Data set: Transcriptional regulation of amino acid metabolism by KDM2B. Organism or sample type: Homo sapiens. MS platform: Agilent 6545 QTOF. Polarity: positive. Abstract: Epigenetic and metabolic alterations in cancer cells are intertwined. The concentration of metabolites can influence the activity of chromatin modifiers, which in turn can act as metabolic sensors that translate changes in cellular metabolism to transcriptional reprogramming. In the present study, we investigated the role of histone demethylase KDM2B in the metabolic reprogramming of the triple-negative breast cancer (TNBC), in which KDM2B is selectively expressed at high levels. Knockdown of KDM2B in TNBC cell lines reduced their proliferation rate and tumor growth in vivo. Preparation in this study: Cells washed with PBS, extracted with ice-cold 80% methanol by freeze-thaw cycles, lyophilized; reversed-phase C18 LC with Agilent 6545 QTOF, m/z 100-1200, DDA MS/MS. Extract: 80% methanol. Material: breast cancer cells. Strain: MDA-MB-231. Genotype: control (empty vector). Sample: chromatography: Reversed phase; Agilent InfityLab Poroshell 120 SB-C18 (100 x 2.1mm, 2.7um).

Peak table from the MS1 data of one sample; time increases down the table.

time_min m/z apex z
10.84 200.164 3.1e5 -
10.85 510.045 1.1e6 1
10.85 478.106 3.9e5 1
10.85 297.090 3.0e5 -
10.85 372.240 2.8e5 1
10.87 335.105 9.2e5 1
10.87 380.164 4.6e5 1
10.87 352.132 2.7e5 -
10.87 404.264 2.1e5 1
10.90 251.073 1.7e5 -
10.91 211.133 1.7e5 -
10.92 174.988 5.4e5 -
10.92 183.149 3.8e5 -
10.92 120.979 1.9e5 -
10.95 340.222 4.0e5 2
10.95 420.319 2.9e5 -
10.95 220.154 2.7e5 -
10.96 679.436 1.4e6 1
10.96 864.486 4.0e5 2
10.98 233.116 4.6e5 -
10.98 185.153 4.2e5 -
10.98 278.174 2.0e5 -
10.99 117.091 9.2e5 -
10.99 227.127 4.8e5 -
10.99 823.435 1.9e5 1
11.00 425.137 1.7e5 -
11.01 202.180 4.0e5 -
11.02 134.996 3.2e5 -
11.05 274.201 4.2e5 1
11.05 229.143 2.6e5 -
11.05 243.159 2.6e5 -
11.06 463.207 3.5e5 -
11.09 292.174 1.7e5 -
11.10 255.170 1.4e6 1
11.10 204.122 8.3e5 -
11.10 113.060 6.0e5 -
11.10 299.232 4.9e5 -
11.10 416.266 2.9e5 1
11.10 137.132 2.1e5 -
11.12 196.133 6.8e5 -
11.12 224.164 2.8e5 -
11.14 220.154 9.6e5 1
11.14 217.143 2.8e5 -
11.15 231.158 5.4e5 -
11.15 260.185 3.8e5 -
11.15 203.127 3.1e5 -
11.15 183.101 1.9e5 -
11.16 120.995 1.9e5 -
11.16 276.216 1.8e5 -
11.19 137.096 2.8e5 -
11.21 337.223 2.0e5 1
11.23 365.254 2.4e5 -
11.24 105.070 7.6e5 -
11.25 181.038 5.5e5 -
11.25 276.180 3.6e5 -
11.27 367.132 7.9e5 1
11.27 183.149 6.7e5 1
11.27 218.138 1.7e5 -
11.28 334.221 1.8e5 -
11.29 699.884 8.2e5 2
11.29 390.248 1.7e5 -
11.30 157.122 3.7e5 -
11.32 87.081 1.2e6 -
11.32 206.211 8.8e5 -
11.32 183.135 6.1e5 -
11.32 119.107 5.5e5 -
11.32 101.096 4.6e5 -
11.32 235.143 4.0e5 -
11.32 261.078 2.4e5 -
11.33 243.206 4.8e5 -
11.33 460.292 3.1e5 1
11.37 214.089 1.2e6 1
11.38 259.147 3.8e5 -
11.38 268.201 2.3e5 -
11.38 231.116 2.3e5 -
11.39 135.080 2.6e5 -
11.40 663.610 3.2e5 1
11.40 400.207 2.1e5 1
11.42 884.474 3.9e5 3
11.42 226.180 1.8e5 -
11.42 362.751 1.8e5 2
11.43 351.213 2.6e5 2
11.44 383.180 2.6e5 1
11.44 428.239 2.2e5 1
11.44 221.117 1.7e5 -
11.45 664.109 3.3e5 -
11.45 185.153 2.4e5 -
11.46 155.106 1.2e6 1
11.46 663.860 4.2e5 2
11.46 165.091 3.6e5 -
11.46 137.096 2.1e5 -
11.52 231.158 3.4e5 -
11.52 304.248 2.2e5 -
11.53 183.149 6.7e5 -
11.55 211.109 6.2e5 -
11.57 98.984 1.5e6 -
11.57 645.370 5.0e5 2
11.57 504.320 2.3e5 1
11.61 217.143 3.1e5 -
11.61 203.127 3.0e5 -
11.61 220.154 1.9e5 -
11.62 355.201 2.0e5 -
11.65 105.070 9.0e5 -
11.65 111.117 2.7e5 -
11.67 197.164 5.7e5 -
11.67 211.096 3.5e5 -
11.68 288.216 2.7e5 -
11.68 185.153 2.0e5 -
11.68 294.242 2.0e5 -
11.70 234.170 1.7e5 -
11.72 253.179 2.0e5 -
11.73 144.138 3.3e5 -
11.74 266.195 3.3e5 -
11.74 143.106 3.1e5 -
11.74 294.227 1.8e5 -
11.75 548.344 1.9e5 1
11.77 181.038 6.4e5 -
11.77 177.138 2.8e5 -
11.79 569.981 2.3e5 3
11.81 276.180 5.0e5 -
11.81 244.190 4.8e5 1
11.81 374.242 4.8e5 -
11.81 304.211 2.9e5 1
11.81 229.143 2.1e5 -
11.82 391.270 7.8e5 1
11.82 218.175 2.1e5 -
11.82 184.169 1.8e5 -
11.83 179.063 7.7e5 -
11.83 691.379 4.8e5 3
11.83 375.243 3.6e5 2
11.83 316.247 2.7e5 -
11.83 201.148 2.5e5 -
11.83 185.164 1.9e5 -
11.83 749.477 1.8e5 1
11.83 204.159 1.8e5 -
11.84 1036.563 2.5e5 2
11.84 91.039 2.4e5 -
11.84 215.164 2.0e5 -
11.87 616.736 2.1e5 2
11.88 589.777 7.5e5 2
11.88 598.291 2.1e5 2
11.90 171.989 9.7e5 -
11.90 331.203 3.2e5 -
11.90 240.122 3.0e5 -
11.91 295.165 8.6e5 1
11.91 522.254 2.0e5 -
11.91 340.222 1.7e5 -
11.92 145.990 7.4e5 -
11.92 157.133 3.2e5 -
11.92 231.149 2.4e5 -
11.95 135.080 8.0e5 -
11.95 107.049 6.6e5 -
11.97 284.185 2.9e5 -
11.97 259.237 2.4e5 -
11.98 253.106 9.7e5 1
11.98 214.180 8.4e5 1
11.98 239.127 5.6e5 -
11.98 117.102 4.3e5 -
11.98 241.226 3.5e5 -
11.99 288.195 2.0e5 -
12.01 837.531 2.3e5 1
12.02 191.154 3.9e5 -
12.02 235.169 3.0e5 -
12.03 482.236 9.7e5 1
12.03 131.154 3.1e5 -
12.04 197.164 1.4e6 1
12.05 276.180 4.7e5 -
12.05 306.190 3.9e5 -
12.05 304.211 2.3e5 1
12.05 217.122 1.8e5 -
12.09 203.127 1.9e5 -
12.10 157.122 5.8e5 -
12.11 300.277 1.2e6 2
12.11 139.112 5.2e5 1
12.11 251.138 5.2e5 1
12.12 246.242 1.1e6 1
12.12 190.038 1.9e5 -
12.13 236.222 8.2e5 1
12.13 261.253 5.5e5 -
12.13 208.190 3.7e5 -
12.13 384.295 2.4e5 -
12.14 192.138 1.0e6 1
12.14 243.159 2.8e5 -
12.14 198.185 1.9e5 -
12.16 288.216 5.1e5 1
12.16 257.174 3.4e5 -
12.16 716.456 2.6e5 1
12.16 260.185 2.3e5 -
12.17 274.201 2.0e5 -
12.18 183.149 4.1e5 -
12.18 151.112 2.8e5 -
12.20 150.026 1.9e5 -
12.20 310.164 1.8e5 -
12.23 233.116 3.4e5 -
12.23 296.185 3.4e5 -
12.24 252.123 2.9e5 -
12.24 143.085 2.8e5 -
12.24 203.106 2.1e5 -
12.25 533.325 3.7e5 1
12.26 234.170 8.9e5 -
12.26 245.174 5.9e5 -
12.26 326.159 5.5e5 1
12.26 217.143 3.5e5 -
12.26 231.158 2.7e5 -
12.27 419.316 8.3e5 -
12.27 354.191 2.2e5 -
12.27 290.195 2.2e5 -
12.28 169.122 6.8e5 -
12.29 169.005 3.5e5 -
12.29 186.221 2.3e5 -
12.29 167.106 2.2e5 -
12.31 101.096 3.3e5 -
12.31 420.129 2.8e5 1
12.33 184.985 5.9e5 -
12.34 87.092 4.9e5 -
12.35 163.133 3.4e5 -
12.35 257.222 3.1e5 -
12.35 776.419 2.7e5 2
12.35 271.238 2.2e5 -
12.36 197.164 1.3e6 1
12.36 475.207 1.2e6 1
12.36 492.234 6.3e5 -
12.36 323.057 5.7e5 1
12.36 520.265 5.4e5 1
12.36 202.216 3.8e5 -
12.36 309.077 2.3e5 1
12.38 240.159 1.4e6 -
12.38 249.148 5.3e5 1
12.39 229.179 2.7e5 -
12.40 213.196 1.4e6 -
12.40 260.221 2.7e5 -
12.40 215.164 2.1e5 -
12.40 493.238 1.8e5 -
12.41 193.122 1.8e5 -
12.42 158.012 9.4e5 -
12.43 232.190 1.1e6 1
12.43 262.237 2.5e5 -
12.43 259.237 2.2e5 -
12.45 214.180 4.4e5 -
12.45 177.138 2.5e5 -
12.45 307.164 2.4e5 -
12.45 277.248 2.1e5 -
12.45 352.222 1.7e5 -
12.46 324.191 5.4e5 1
12.46 101.060 2.5e5 -
12.47 228.195 2.7e5 -
12.48 270.169 9.0e5 1
12.49 195.101 6.4e5 -
12.49 183.137 6.3e5 1
12.50 211.169 1.8e5 -
12.50 204.159 1.8e5 -
12.51 307.096 1.2e6 1
12.51 436.252 1.8e5 1
12.53 323.160 6.4e5 -
12.53 340.186 3.6e5 1
12.53 214.089 3.1e5 -
12.53 368.217 1.8e5 -
12.56 718.905 3.9e5 2
12.57 420.319 2.6e5 -
12.57 283.153 2.3e5 -
12.58 265.103 4.3e5 1
12.58 249.148 3.7e5 1
12.58 332.224 3.4e5 2
12.61 125.986 3.7e5 -
12.62 101.060 2.2e5 -
12.64 283.263 2.7e5 -
12.64 195.138 2.2e5 -
12.64 120.979 2.0e5 -
12.65 298.165 1.3e6 1
12.65 255.158 1.2e6 1
12.65 300.216 1.1e6 1
12.65 235.132 1.1e6 -
12.65 326.195 3.6e5 -
12.65 252.159 2.2e5 -
12.67 232.154 2.2e5 -
12.70 117.102 3.8e5 -
12.70 508.192 2.4e5 1
12.71 479.358 2.5e5 1
12.71 94.065 2.5e5 -
12.72 245.222 3.1e5 -
12.73 381.243 7.5e5 2
12.73 441.798 2.8e5 2
12.73 430.260 2.3e5 2
12.73 793.506 1.8e5 -
12.76 255.195 2.8e5 -
12.77 211.180 1.0e6 1
12.77 200.164 3.9e5 -
12.77 214.180 3.2e5 -
12.79 121.101 2.0e5 -
12.80 240.195 1.0e6 -
12.80 273.205 7.9e5 -
12.80 180.174 7.7e5 -
12.80 331.258 7.5e5 -
12.80 339.135 7.0e5 1
12.80 298.109 5.4e5 1
12.80 487.373 4.6e5 -
12.80 181.158 3.5e5 1
12.80 287.232 3.4e5 -
12.80 275.232 2.1e5 -
12.82 317.279 4.6e5 -
12.82 209.153 2.4e5 -
12.82 139.123 2.0e5 -
12.82 328.141 2.0e5 -
12.83 205.122 2.1e5 -
12.83 167.154 1.9e5 -
12.84 113.096 3.2e5 -
12.86 349.211 1.0e6 1
12.87 163.133 3.3e5 -
12.87 302.232 3.0e5 1
12.87 225.184 2.0e5 -
12.90 419.315 8.8e5 1
12.90 195.114 3.8e5 -
12.90 330.263 1.8e5 -
12.91 215.164 3.4e5 -
12.91 472.453 2.3e5 1
12.92 260.222 2.1e5 -
12.93 232.190 3.4e5 -
12.94 320.206 2.7e5 1
12.94 135.080 2.7e5 -
12.95 197.164 1.2e6 -
12.95 255.158 2.0e5 -
12.97 163.111 3.6e5 -
12.98 225.148 1.4e6 -
12.98 305.279 6.7e5 1
12.98 283.201 5.6e5 1
12.98 270.206 3.7e5 -
12.98 243.195 3.3e5 -
12.98 101.060 2.3e5 -
12.99 823.514 4.2e5 1
12.99 203.106 2.7e5 -
12.99 153.138 2.1e5 -
13.00 257.221 3.4e5 -
13.00 441.271 2.2e5 -
13.00 352.186 1.9e5 -
13.01 279.093 1.2e6 1
13.01 139.123 2.0e5 -
13.01 366.238 1.9e5 -
13.02 469.232 2.2e5 2
13.03 206.011 7.7e5 -
13.03 606.894 4.8e5 2
13.03 139.963 3.5e5 -
13.05 249.184 3.4e5 -
13.05 117.091 2.8e5 -
13.05 120.995 1.9e5 -
13.06 407.301 1.4e6 -
13.06 476.183 1.0e6 1
13.06 437.311 6.2e5 1
13.06 291.192 5.5e5 -
13.06 826.578 3.2e5 -
13.06 101.096 2.4e5 -
13.06 476.367 2.2e5 -
13.06 134.996 2.1e5 -
13.06 434.274 1.9e5 -
13.06 460.213 1.9e5 -
13.07 231.606 2.8e5 -
13.07 505.412 1.8e5 -
13.08 773.493 4.3e5 -
13.08 462.343 3.8e5 -
13.08 1171.820 2.1e5 1
13.09 435.332 1.0e6 -
13.09 475.364 5.3e5 -
13.09 414.214 3.2e5 -
13.09 361.233 2.9e5 -
13.09 310.164 2.8e5 -
13.09 216.979 1.8e5 -
13.10 447.333 2.2e5 -
13.10 167.154 2.1e5 -
13.11 271.190 3.8e5 -
13.11 287.888 3.2e5 -
13.13 302.232 3.4e5 1
13.13 257.174 3.4e5 -
13.13 230.211 2.7e5 -
13.13 225.196 2.5e5 -
13.13 442.336 1.9e5 -
13.15 177.127 3.4e5 -
13.16 254.138 1.8e5 -
13.17 236.185 1.3e6 -
13.17 264.217 5.8e5 -
13.17 173.153 2.2e5 -
13.17 239.164 2.1e5 -
13.18 195.138 3.6e5 -
13.18 304.248 2.5e5 -
13.18 230.175 2.5e5 -
13.20 235.169 3.4e5 -
13.20 167.143 2.4e5 -
13.20 227.164 2.0e5 -
13.21 353.222 3.8e5 1
13.21 335.090 2.9e5 1
13.21 309.180 1.7e5 -
13.22 231.158 4.2e5 -
13.22 245.174 3.9e5 -
13.22 111.081 2.1e5 -
13.22 217.143 1.8e5 -
13.22 317.104 1.7e5 -
13.23 248.185 1.0e6 -
13.23 259.190 7.3e5 -
13.23 343.187 2.9e5 -
13.24 116.986 1.4e6 -
13.24 101.060 2.2e5 -
13.25 372.065 4.0e5 1
